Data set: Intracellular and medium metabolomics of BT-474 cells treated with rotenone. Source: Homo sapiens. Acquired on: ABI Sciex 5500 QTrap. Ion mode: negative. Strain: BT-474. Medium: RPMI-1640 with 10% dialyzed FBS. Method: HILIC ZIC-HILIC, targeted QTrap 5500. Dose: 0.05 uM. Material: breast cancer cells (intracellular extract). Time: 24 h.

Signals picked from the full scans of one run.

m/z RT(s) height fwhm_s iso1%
93.035 28 1.4e3 10 -
253.217 45 1.8e3 2 -
255.230 84 3.6e5 22 -
269.249 86 1.9e4 20 -
253.217 89 7.7e4 23 -
227.202 95 2.5e4 21 -
78.960 97 4.6e3 5 -
93.035 98 4.6e5 5 -
195.045 98 3.4e5 5 -
78.960 98 8.5e3 8 -
78.960 98 7.2e3 6 -
88.052 103 6.1e4 17 -
93.035 164 3.1e6 4 -
195.045 164 1.9e6 4 -
88.052 165 2.7e6 3 -
78.960 165 1.1e4 11 -
59.014 166 8.4e5 120 -
73.030 166 4.0e5 13 -
78.960 167 1.5e4 6 -
78.960 167 1.5e4 7 -
71.014 183 1.1e6 24 -
87.009 183 7.6e5 24 -
93.035 183 8.0e2 6 -
78.960 194 1.8e3 7 -
78.960 199 1.4e3 5 -
78.960 209 1.2e3 8 -
44.998 221 8.2e5 120 -
78.960 221 5.4e2 7 -
147.045 230 1.0e6 18 -
87.009 244 2.8e3 3 -
78.960 244 1.4e3 4 -
78.960 254 6.1e2 7 -
78.960 257 7.4e2 5 -
78.960 267 1.3e4 3 -
408.011 272 1.6e3 13 -
408.011 284 1.7e4 6 -
78.960 285 4.1e4 9 -
78.960 290 1.8e4 3 -
408.011 290 1.2e4 4 -
408.011 298 1.9e3 4 -
